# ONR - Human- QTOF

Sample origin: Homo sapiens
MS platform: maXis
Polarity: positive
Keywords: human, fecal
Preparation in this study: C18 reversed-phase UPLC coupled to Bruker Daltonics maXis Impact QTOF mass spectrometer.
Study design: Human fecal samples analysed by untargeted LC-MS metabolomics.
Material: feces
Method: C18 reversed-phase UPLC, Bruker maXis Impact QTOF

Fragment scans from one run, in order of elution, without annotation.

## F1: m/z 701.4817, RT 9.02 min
	701.483(1.00)
	163.108(0.05)

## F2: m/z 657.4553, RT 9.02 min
	657.454(1.00)
	654.440(0.06)
	655.454(0.04)
	655.421(0.04)
	255.121(0.03)

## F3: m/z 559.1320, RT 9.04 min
	559.132(1.00)
	261.145(0.05)
	251.124(0.04)
	357.064(0.04)
	557.398(0.04)

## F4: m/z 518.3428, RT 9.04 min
	518.342(1.00)
	515.392(0.21)
	516.397(0.14)
	89.060(0.06)
	399.290(0.05)

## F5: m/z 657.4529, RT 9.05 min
	657.458(1.00)
	655.457(0.09)
	128.956(0.05)
	135.115(0.04)
	211.095(0.04)

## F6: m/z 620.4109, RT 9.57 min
	540.006(1.00)
	477.990(0.37)
	558.016(0.35)
	475.995(0.21)
	393.971(0.20)
	455.987(0.18)
	415.973(0.16)
	413.977(0.15)
	331.954(0.13)
	541.008(0.11)
	351.961(0.08)
	289.943(0.06)
	353.956(0.06)
	478.987(0.04)
	457.987(0.04)
	269.940(0.04)
	559.018(0.04)
	395.966(0.04)

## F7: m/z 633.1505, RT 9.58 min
	633.150(1.00)
	357.068(0.06)
	356.071(0.04)
	355.066(0.04)
	373.103(0.04)
	286.008(0.03)
	223.062(0.03)
	631.454(0.03)
	631.515(0.03)
	123.038(0.03)
	299.060(0.03)
	225.039(0.02)
	301.058(0.02)
	300.061(0.02)
	631.422(0.02)
	287.003(0.02)
	358.067(0.02)
	225.064(0.02)

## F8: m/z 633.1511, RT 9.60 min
	633.149(1.00)
	357.071(0.10)
	299.060(0.04)
	356.067(0.04)
	287.009(0.03)
	631.409(0.02)
	225.064(0.02)
	224.064(0.02)
	373.095(0.02)
	301.058(0.02)
	227.043(0.02)
	431.087(0.02)
	223.064(0.02)
	355.068(0.02)
	631.480(0.02)
	266.993(0.01)
	157.099(0.01)
	362.030(0.01)

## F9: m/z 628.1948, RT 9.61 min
	355.069(1.00)
	356.068(0.42)
	299.064(0.38)
	223.063(0.32)
	285.011(0.29)
	359.027(0.23)
	225.045(0.22)
	357.067(0.20)
	281.048(0.20)
	267.001(0.16)
	371.103(0.16)
	167.058(0.12)
	286.011(0.11)
	625.040(0.11)
	429.086(0.10)
	373.093(0.10)
	73.047(0.09)
	341.019(0.08)

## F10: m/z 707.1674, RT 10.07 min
	707.168(1.00)
	357.077(0.04)
	355.066(0.04)
	301.062(0.04)
	356.069(0.03)
	225.047(0.02)
	705.463(0.02)
	361.029(0.02)
	299.059(0.02)
	343.023(0.02)
	224.068(0.02)
	227.045(0.01)
	373.091(0.01)
	140.065(0.01)
	223.060(0.01)
	358.065(0.01)
	705.576(0.01)

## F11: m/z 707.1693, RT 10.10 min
	707.169(1.00)
	355.071(0.04)
	357.067(0.04)
	356.071(0.03)
	287.006(0.02)
	225.061(0.02)
	223.063(0.02)
	285.012(0.02)
	705.498(0.01)
	73.046(0.01)
	358.070(0.01)
	361.024(0.01)
	299.064(0.01)
	283.051(0.01)
	301.065(0.01)
	281.051(0.01)
	373.101(0.01)
	286.011(0.01)

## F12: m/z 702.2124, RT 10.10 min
	355.069(1.00)
	299.063(0.45)
	223.063(0.44)
	356.069(0.35)
	359.026(0.34)
	285.011(0.28)
	429.087(0.25)
	225.045(0.24)
	281.050(0.22)
	341.017(0.22)
	371.100(0.20)
	73.047(0.18)
	360.025(0.17)
	430.094(0.13)
	297.083(0.13)
	361.024(0.13)
	357.069(0.12)
	372.100(0.11)

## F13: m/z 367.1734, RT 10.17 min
	237.109(1.00)
	80.948(0.74)
	184.888(0.49)

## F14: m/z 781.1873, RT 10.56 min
	781.187(1.00)
	355.069(0.09)
	357.070(0.06)
	356.072(0.06)
	299.060(0.05)
	281.050(0.04)
	359.031(0.04)
	300.064(0.03)
	372.098(0.03)
	223.064(0.03)
	358.071(0.03)
	301.058(0.03)
	373.095(0.03)
	225.046(0.03)
	371.102(0.02)
	431.082(0.02)
	360.023(0.02)
	429.094(0.02)

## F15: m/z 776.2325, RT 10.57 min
	355.070(1.00)
	299.061(0.35)
	371.100(0.32)
	356.070(0.31)
	359.029(0.29)
	357.068(0.23)
	223.063(0.21)
	429.088(0.19)
	285.009(0.19)
	281.052(0.18)
	341.018(0.17)
	430.089(0.14)
	297.084(0.10)
	372.104(0.09)
	445.122(0.09)
	373.093(0.08)
	300.063(0.08)
	360.031(0.08)

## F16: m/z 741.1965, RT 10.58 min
	299.064(1.00)
	149.044(0.49)
	281.051(0.46)
	359.029(0.41)
	239.095(0.38)
	300.062(0.37)
	415.033(0.29)
	341.014(0.27)
	355.074(0.23)
	221.085(0.21)
	167.055(0.20)
	282.052(0.19)
	360.030(0.18)
	429.090(0.17)
	225.045(0.16)
	147.065(0.15)
	301.055(0.15)
	344.979(0.15)

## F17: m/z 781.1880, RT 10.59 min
	781.187(1.00)
	357.069(0.09)
	355.070(0.09)
	361.027(0.05)
	356.073(0.04)
	299.062(0.04)
	223.067(0.04)
	359.030(0.04)
	429.090(0.03)
	373.095(0.03)
	301.060(0.03)
	285.009(0.03)
	371.100(0.03)
	283.049(0.02)
	372.111(0.02)
	374.099(0.02)
	431.087(0.02)
	360.029(0.02)

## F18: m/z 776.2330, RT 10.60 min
	355.070(1.00)
	299.061(0.46)
	356.072(0.42)
	359.030(0.41)
	223.065(0.28)
	371.100(0.27)
	357.068(0.25)
	281.051(0.25)
	429.090(0.22)
	285.008(0.20)
	341.016(0.18)
	445.118(0.17)
	372.100(0.16)
	300.063(0.14)
	266.999(0.13)
	167.054(0.12)
	297.083(0.11)
	415.032(0.10)

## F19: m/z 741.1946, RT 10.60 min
	299.060(1.00)
	359.026(0.40)
	281.054(0.38)
	149.045(0.34)
	239.095(0.29)
	341.015(0.26)
	167.054(0.24)
	221.084(0.23)
	360.028(0.20)
	355.071(0.20)
	300.064(0.20)
	73.048(0.18)
	415.031(0.16)
	225.045(0.16)
	356.080(0.15)
	429.089(0.15)
	301.059(0.13)
	282.052(0.13)

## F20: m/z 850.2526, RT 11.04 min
	355.070(1.00)
	371.101(0.46)
	429.089(0.39)
	299.063(0.32)
	359.028(0.29)
	356.071(0.28)
	223.063(0.25)
	285.010(0.18)
	357.069(0.17)
	360.030(0.15)
	341.019(0.13)
	445.118(0.13)
	372.103(0.12)
	281.051(0.12)
	430.089(0.12)
	225.045(0.10)
	300.064(0.09)
	297.083(0.08)

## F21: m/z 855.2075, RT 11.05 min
	855.208(1.00)
	355.070(0.37)
	357.066(0.20)
	356.072(0.16)
	372.102(0.10)
	299.061(0.09)
	373.100(0.09)
	359.030(0.09)
	371.104(0.08)
	223.065(0.08)
	430.088(0.07)
	300.063(0.07)
	358.067(0.07)
	301.063(0.07)
	431.086(0.06)
	360.031(0.06)
	429.089(0.06)
	286.014(0.06)

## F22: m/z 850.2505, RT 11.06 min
	355.070(1.00)
	371.100(0.53)
	356.071(0.34)
	359.029(0.32)
	429.089(0.31)
	223.064(0.27)
	299.063(0.26)
	357.069(0.18)
	372.098(0.15)
	341.017(0.14)
	285.011(0.14)
	281.052(0.13)
	297.085(0.13)
	360.030(0.12)
	286.009(0.11)
	445.118(0.11)
	361.026(0.11)
	430.092(0.10)

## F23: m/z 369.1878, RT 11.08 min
	123.040(1.00)
	237.111(0.74)
	165.052(0.70)
	367.166(0.61)
	183.061(0.55)
	179.067(0.53)
	367.214(0.53)
	137.059(0.45)
	265.138(0.43)
	181.083(0.40)
	223.087(0.39)

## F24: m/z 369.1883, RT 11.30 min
	369.186(1.00)
	183.064(0.57)
	80.949(0.54)
	237.109(0.54)
	123.043(0.51)
	165.091(0.49)
	367.169(0.48)
	179.069(0.45)
	179.105(0.38)
	181.086(0.36)

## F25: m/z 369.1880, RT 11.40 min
	123.042(1.00)
	253.108(0.55)
	209.079(0.45)
	223.093(0.43)
	237.115(0.41)
	82.947(0.40)
	179.069(0.39)
	369.192(0.38)
	221.116(0.38)
	181.085(0.37)
	195.098(0.33)
	367.197(0.32)
	301.182(0.27)
	309.171(0.26)
	253.144(0.26)

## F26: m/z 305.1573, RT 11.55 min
	305.158(1.00)
	303.141(0.14)
	80.947(0.11)

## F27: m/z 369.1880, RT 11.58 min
	237.107(1.00)
	123.041(0.80)
	367.208(0.70)
	209.079(0.67)
	367.174(0.56)
	369.190(0.54)
	179.067(0.46)
	181.083(0.42)
	121.059(0.39)
	295.144(0.29)
	123.078(0.28)
	138.063(0.28)
	82.946(0.27)

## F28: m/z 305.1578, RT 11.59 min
	305.158(1.00)
	303.146(0.10)
	80.949(0.10)
	167.995(0.07)
	203.100(0.05)

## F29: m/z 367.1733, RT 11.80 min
	193.082(1.00)
	237.110(0.76)
	309.170(0.68)
	365.163(0.68)
	307.154(0.59)
	365.192(0.58)
	223.093(0.55)
	175.033(0.47)
	184.888(0.47)
	309.128(0.46)
	367.169(0.46)
	90.978(0.45)
	295.153(0.44)
	80.950(0.41)
	321.137(0.40)
	181.085(0.38)

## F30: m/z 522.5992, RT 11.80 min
	522.598(1.00)
	235.128(0.06)
	197.077(0.04)
	193.083(0.04)
	519.356(0.04)
	179.103(0.03)
	217.078(0.03)
	279.120(0.03)
	137.057(0.03)
	132.989(0.03)
	163.108(0.03)
	219.100(0.03)
	80.952(0.03)
	277.183(0.03)
	90.976(0.03)
	259.134(0.03)
	223.093(0.03)
	195.103(0.03)
